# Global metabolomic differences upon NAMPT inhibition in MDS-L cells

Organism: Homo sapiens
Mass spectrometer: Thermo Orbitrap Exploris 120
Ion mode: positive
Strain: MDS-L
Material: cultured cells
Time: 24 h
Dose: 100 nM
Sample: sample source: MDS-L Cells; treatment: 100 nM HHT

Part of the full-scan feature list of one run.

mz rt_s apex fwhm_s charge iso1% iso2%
323.012 48 7.1e4 3 - - -
496.817 48 5.5e4 2 - - -
862.701 48 3.8e4 1 - - -
384.870 48 3.7e4 2 - - -
638.758 48 3.4e4 2 - - -
152.071 48 3.3e4 3 - - -
840.719 48 3.3e4 2 - - -
616.776 48 3.2e4 2 - - -
139.003 48 2.9e4 5 - - -
352.055 48 2.4e5 1 - - -
458.861 48 1.6e5 2 - - -
450.032 48 1.2e5 1 - - -
338.902 48 1.0e5 1 - - -
578.820 48 9.4e4 2 - - -
374.037 48 6.3e4 5 - - -
698.779 48 6.3e4 1 - - -
472.014 48 5.9e4 2 - - -
370.839 48 5.4e4 3 - - -
293.907 48 5.1e4 3 - - -
129.054 48 4.7e4 4 - - -
119.090 48 4.3e4 1 - - -
818.738 48 3.1e4 2 - - -
99.989 48 2.9e4 1 - - -
148.043 49 3.3e5 1 - - -
150.058 49 1.5e5 1 - - -
139.050 49 1.4e5 1 - - -
144.982 49 1.1e5 1 - - -
291.907 49 1.0e5 10 - - -
79.028 49 3.9e4 3 - - -
218.139 49 3.9e4 1 - - -
82.020 49 3.6e4 2 - - -
79.032 49 3.2e4 1 - - -
79.039 49 3.0e4 2 - - -
182.081 49 2.9e5 1 1 8 -
176.055 49 9.7e4 1 - - -
166.053 49 8.3e4 1 - - -
220.118 49 6.2e4 2 - - -
165.055 49 6.2e4 1 - - -
198.037 49 5.4e4 1 - - -
330.821 49 5.3e4 5 - - -
352.803 49 4.7e4 5 - - -
275.935 49 4.6e4 10 - - -
313.889 49 4.4e4 4 - - -
159.113 49 4.3e4 59 - - -
167.079 49 3.9e4 3 - - -
220.019 49 3.6e4 2 - - -
79.032 49 3.5e4 2 - - -
150.112 49 3.0e4 29 - - -
414.803 49 2.9e4 3 - - -
80.028 49 2.8e4 4 - - -
229.907 49 1.3e5 8 - - -
139.054 49 7.2e4 5 - - -
272.862 49 5.9e4 6 - - -
392.821 49 5.0e4 4 - - -
133.930 49 3.7e4 9 - - -
274.901 49 2.8e4 2 - - -
146.165 49 1.4e5 3 - - -
251.889 49 7.5e4 4 - - -
268.821 49 5.3e4 6 - - -
176.954 49 5.1e4 9 - - -
151.937 49 3.7e4 9 - - -
512.780 49 3.2e4 3 - - -
235.916 49 3.1e4 3 - - -
133.927 50 4.4e4 9 - - -
203.223 50 3.1e4 2 - - -
178.949 50 2.9e4 8 - - -
270.818 50 3.0e4 6 - - -
174.953 50 1.6e5 10 - - -
131.930 50 1.1e5 10 - - -
176.952 50 5.2e4 13 - - -
173.916 50 2.9e4 4 - - -
86.060 50 2.7e4 11 - - -
174.957 50 1.7e5 10 - - -
134.039 50 3.6e4 9 - - -
218.984 51 6.4e4 22 - - -
231.904 51 4.7e4 7 - - -
228.899 51 4.1e4 12 - - -
90.008 51 3.9e4 3 - - -
450.019 51 3.3e4 5 - - -
90.008 52 5.7e4 2 - - -
428.037 52 1.0e5 11 - - -
129.055 52 5.1e4 5 - - -
175.955 52 9.5e4 9 - - -
237.955 52 6.7e4 14 - - -
110.522 52 4.1e4 4 - - -
145.990 52 3.0e4 7 - - -
195.968 53 1.2e5 20 - - -
203.975 53 4.2e4 9 - - -
149.940 53 9.8e4 11 - - -
215.936 53 2.9e4 12 - - -
239.936 53 2.7e4 6 - - -
173.957 53 2.7e4 9 - - -
117.006 53 2.7e4 10 - - -
330.073 53 1.5e5 3 1 12 -
238.952 53 7.2e4 14 - - -
213.941 53 6.2e4 12 - - -
170.961 53 3.4e4 12 - - -
236.957 53 1.8e5 13 - - -
234.957 53 1.5e5 19 1 17 -
158.998 53 4.1e4 5 - - -
168.983 53 3.9e4 10 - - -
151.941 53 3.1e4 6 - - -
108.001 53 2.9e4 8 - - -
211.941 54 1.4e5 14 - - -
148.043 54 8.3e4 2 - - -
177.958 54 6.6e4 16 - - -
106.520 54 5.4e4 19 - - -
127.979 54 5.0e4 8 - - -
150.058 54 3.4e4 2 - - -
171.959 54 3.0e4 12 - - -
180.959 54 2.7e4 8 - - -
307.083 54 3.1e5 2 2 20 -
166.053 54 7.8e4 2 - - -
176.055 54 6.4e4 2 - - -
198.037 54 4.7e4 2 - - -
177.952 54 3.3e4 12 - - -
214.939 54 3.0e4 13 - - -
215.016 54 3.0e4 2 - - -
109.022 54 3.6e4 5 - - -
224.948 54 1.8e5 9 - - -
260.391 54 7.8e4 11 - - -
144.957 54 7.5e4 51 - - -
139.050 54 4.0e4 2 - - -
194.938 54 3.9e4 8 - - -
222.112 54 3.8e4 12 - - -
193.930 55 2.7e5 18 - - -
201.927 55 1.3e5 11 - - -
110.522 55 5.7e4 2 - - -
349.118 55 4.2e4 2 - - -
177.008 55 3.0e4 8 - - -
182.029 55 9.3e4 9 - - -
165.055 55 7.0e4 4 - - -
162.993 55 5.9e4 10 - - -
145.097 55 3.7e4 6 - - -
182.081 55 4.2e5 4 1 10 -
448.291 55 7.5e4 6 - - -
195.930 55 3.4e4 12 - - -
344.059 56 4.3e4 7 - - -
252.944 56 3.7e4 17 - - -
175.942 57 3.8e5 13 - - -
90.009 57 1.1e5 5 - - -
144.982 57 1.1e5 15 - - -
101.011 57 5.9e4 11 - - -
101.010 57 4.7e4 6 - - -
327.080 57 4.2e4 8 - - -
190.988 57 2.7e5 11 - - -
126.972 57 2.3e5 11 - - -
257.902 57 2.2e5 10 - - -
142.966 57 1.5e5 11 - - -
170.982 57 1.4e5 11 - - -
110.522 57 9.2e4 5 - - -
186.009 57 5.4e4 8 - - -
126.987 57 5.3e4 11 - - -
174.944 57 5.1e4 3 - - -
274.389 57 3.2e4 11 - - -
136.076 57 2.9e4 6 - - -
168.013 57 7.9e4 11 - - -
183.988 57 2.7e4 7 - - -
114.027 57 3.5e4 17 - - -
120.027 58 4.3e4 12 - - -
355.855 58 6.9e4 12 - - -
322.077 58 9.4e4 7 1 16 -
131.950 58 2.7e4 11 - - -
283.263 59 5.7e4 61 - - -
90.008 59 1.1e5 2 - - -
305.098 59 7.0e4 8 - - -
79.498 59 2.7e4 24 - - -
173.980 60 9.4e4 12 - - -
173.977 60 5.6e4 12 - - -
466.818 60 5.5e4 9 - - -
112.520 60 5.0e4 6 - - -
271.899 60 4.0e4 17 - - -
87.100 60 2.7e4 8 - - -
137.988 60 1.6e5 15 - - -
238.928 60 1.5e5 34 - - -
214.004 60 1.1e5 12 - - -
129.055 60 6.2e4 8 - - -
527.834 60 4.0e4 10 - - -
256.938 60 3.4e4 16 - - -
228.943 60 2.9e4 19 - - -
185.983 60 1.4e5 53 - - -
101.012 60 6.8e4 7 - - -
112.520 61 5.5e4 3 - - -
256.904 61 4.8e4 2 - - -
109.023 62 5.9e4 9 - - -
119.001 62 3.9e4 9 - - -
81.017 62 5.7e4 4 - - -
261.491 62 4.7e4 12 - - -
140.071 62 2.8e4 8 - - -
159.065 62 2.7e4 16 - - -
91.028 62 1.0e5 8 - - -
194.118 62 9.6e4 4 - - -
110.522 62 8.1e4 2 - - -
484.828 62 3.8e4 8 - - -
327.860 62 3.0e4 16 - - -
91.006 63 2.3e5 47 - - -
218.139 63 5.6e4 3 - - -
148.958 63 2.8e4 9 - - -
301.474 64 5.6e4 18 - - -
203.008 64 8.7e4 5 - - -
173.081 64 2.7e4 19 - - -
181.026 64 8.1e4 9 - - -
128.107 64 3.3e4 28 - - -
173.078 64 4.8e4 7 - - -
162.058 64 3.7e4 8 - - -
120.089 65 6.5e4 60 - - -
131.904 65 1.3e5 56 - - -
217.957 65 3.9e4 5 - - -
232.980 65 1.4e5 6 - - -
153.998 65 6.0e4 13 - - -
86.060 65 2.9e4 7 - - -
109.023 66 8.0e4 13 - - -
112.520 66 6.7e4 14 - - -
79.997 66 3.4e4 15 - - -
344.215 66 7.8e4 65 - - -
111.044 66 3.0e4 16 - - -
299.258 66 2.8e4 57 - - -
231.916 67 1.9e5 9 - - -
105.016 67 3.0e4 29 - - -
184.947 67 2.9e4 20 - - -
204.985 67 2.7e4 3 - - -
289.966 67 4.9e4 31 - - -
134.973 67 3.7e4 50 - - -
101.012 68 5.4e4 6 - - -
156.066 68 3.0e4 55 - - -
112.021 68 2.7e4 4 - - -
110.522 68 8.9e4 6 - - -
255.232 68 5.4e4 62 - - -
143.040 69 9.0e4 43 - - -
116.053 69 3.3e4 11 - - -
95.044 69 3.1e4 10 - - -
110.542 69 1.1e5 44 - - -
170.488 69 3.1e4 31 - - -
210.933 69 1.2e5 33 - - -
405.239 69 1.1e5 64 - - -
110.522 69 1.1e5 8 - - -
301.888 69 2.9e4 6 - - -
91.028 70 1.3e5 8 - - -
101.012 70 6.5e4 2 - - -
120.027 70 2.7e4 3 - - -
102.536 70 4.4e4 35 - - -
97.534 71 2.9e4 48 - - -
157.085 71 2.8e4 33 - - -
145.035 71 9.2e4 52 - - -
179.991 71 2.9e4 45 - - -
111.044 72 2.7e4 5 - - -
84.081 72 1.2e5 50 - - -
133.905 72 5.5e4 55 - - -
256.904 72 2.9e4 3 - - -
87.044 73 4.0e4 48 - - -
104.542 73 7.2e4 42 - - -
85.065 73 5.2e4 9 - - -
83.039 73 4.5e4 11 - - -
101.012 74 6.6e4 4 - - -
135.907 74 4.8e4 54 - - -
167.013 74 1.0e5 59 - - -
172.995 74 3.0e4 10 - - -
111.044 74 2.9e4 6 - - -
181.996 74 2.8e4 11 - - -
173.081 75 3.1e4 4 - - -
94.546 76 2.9e4 23 - - -
101.012 77 7.1e4 4 - - -
90.009 77 1.4e5 31 - - -
70.013 77 4.3e5 46 - - -
109.022 77 6.0e4 1 - - -
299.062 77 5.7e4 41 - - -
73.065 77 4.4e4 22 - - -
116.524 77 3.8e4 18 - - -
297.082 77 1.5e5 47 - - -
88.023 77 1.2e5 41 - - -
110.522 77 8.4e4 1 - - -
120.027 77 4.0e4 10 - - -
129.055 78 6.5e4 28 - - -
297.242 78 2.9e4 41 - - -
146.982 79 3.0e4 8 - - -
125.986 79 2.2e5 58 - - -
173.081 79 3.1e4 4 - - -
110.522 79 8.0e4 2 - - -
163.133 79 2.9e4 57 - - -
99.034 79 5.4e4 36 - - -
167.055 80 3.9e4 31 - - -
508.828 80 7.4e4 50 1 25 -
230.918 80 4.4e4 2 - - -
183.987 80 3.0e4 2 - - -
113.035 80 3.0e4 53 - - -
485.812 80 2.5e5 40 1 22 -
467.801 80 2.4e5 29 1 17 -
166.943 80 2.7e4 30 - - -
183.988 80 3.0e4 3 - - -
112.520 81 4.9e4 7 - - -
96.553 81 2.9e4 13 - - -
99.531 81 3.0e5 53 - - -
71.029 81 7.7e4 17 - - -
120.024 81 6.9e4 41 - - -
140.070 81 2.9e4 1 - - -
130.905 81 9.2e4 56 - - -
150.014 82 7.8e4 52 - - -
269.138 82 9.2e4 65 - - -
79.520 82 2.7e4 31 - - -
121.065 82 4.5e5 58 - - -
87.081 82 4.1e5 46 - - -
465.806 82 4.8e4 22 - - -
298.082 82 3.3e4 44 - - -
143.997 83 9.1e4 56 - - -
162.967 83 5.9e4 51 - - -
88.503 83 4.1e4 4 - - -
101.012 83 8.2e4 3 - - -
445.120 83 5.6e4 58 - - -
82.022 83 5.3e4 15 - - -
73.532 83 1.4e5 42 - - -
110.522 83 7.6e4 3 - - -
111.044 83 3.7e4 16 - - -
91.028 83 1.4e5 27 - - -
198.001 83 4.9e4 30 - - -
199.996 83 3.0e4 35 - - -
217.034 84 3.8e4 49 - - -
169.998 84 5.6e4 13 - - -
177.975 84 4.1e4 28 - - -
91.025 84 3.3e4 9 - - -
176.013 84 9.2e4 44 - - -
102.553 84 4.3e4 35 - - -
98.060 84 3.2e4 54 - - -
90.055 84 8.7e4 44 - - -
135.081 84 5.2e4 52 - - -
131.082 84 2.8e4 32 - - -
148.019 85 5.2e4 43 - - -
117.055 85 9.4e4 52 - - -
100.513 85 5.5e4 36 - - -
112.021 85 3.0e4 24 - - -
122.019 85 2.7e4 48 - - -
101.096 85 1.9e5 50 - - -
122.068 85 4.3e4 52 - - -
269.211 85 3.7e4 59 - - -
97.992 85 2.8e4 40 - - -
120.081 86 1.3e5 9 - - -
101.012 86 6.5e4 3 - - -
158.003 86 3.7e5 50 1 5 -
83.038 86 8.1e4 12 - - -
110.522 86 7.6e4 2 - - -
130.008 86 7.2e4 49 - - -
226.954 86 6.3e4 28 - - -
120.027 86 3.7e4 5 - - -
172.996 86 2.9e4 3 - - -
142.960 86 2.7e4 4 - - -
162.998 86 7.6e4 32 - - -
207.985 86 5.2e4 32 - - -
172.097 86 2.9e4 55 - - -
146.982 86 2.8e4 3 - - -
130.086 87 4.0e4 59 - - -
223.064 87 1.3e5 48 - - -
128.019 87 4.0e4 38 - - -
85.029 87 3.7e4 50 - - -
91.054 87 2.9e4 52 - - -
83.536 88 1.1e5 43 - - -
110.522 88 6.9e4 1 - - -
92.522 88 5.5e4 8 - - -
261.891 88 4.2e4 2 - - -
173.080 88 3.2e4 1 - - -
183.988 88 3.2e4 4 - - -
172.153 88 2.9e4 56 - - -
132.004 89 4.0e4 51 - - -
371.101 89 3.5e4 51 - - -
186.076 89 3.9e4 52 - - -
102.055 89 1.5e5 67 - - -
110.522 89 7.9e4 2 - - -
101.012 89 7.0e4 1 - - -
151.035 90 8.0e4 56 - - -
172.996 90 3.9e4 9 - - -
94.546 90 2.8e4 18 - - -
200.991 90 2.8e4 4 - - -
101.060 90 5.8e4 54 - - -
93.034 90 3.2e4 32 - - -
139.982 90 5.6e4 29 - - -
101.011 90 6.7e4 1 - - -
189.008 90 3.8e4 23 - - -
183.988 90 3.0e4 3 - - -
74.531 90 2.9e4 5 - - -
143.034 91 1.1e5 60 - - -
113.060 91 4.1e4 56 - - -
519.139 91 3.1e4 57 - - -
143.082 92 2.7e4 32 - - -
115.050 92 3.1e4 50 - - -
173.081 92 2.9e4 2 - - -
255.376 92 1.4e5 16 - - -
110.522 92 1.2e5 3 - - -
252.886 92 5.0e4 3 - - -
254.378 92 3.8e4 6 - - -
200.991 92 2.8e4 2 - - -
115.039 93 1.0e5 60 - - -
101.012 93 7.0e4 3 - - -
208.944 93 5.4e4 29 - - -
606.921 93 5.4e4 53 - - -
203.931 93 4.7e4 1 - - -
183.988 93 4.5e4 3 - - -
185.965 93 4.4e4 1 - - -
120.027 93 4.0e4 4 - - -
165.983 93 3.7e4 39 - - -
128.071 93 8.2e4 60 - - -
259.154 93 4.4e4 60 - - -
83.086 93 6.6e4 39 - - -
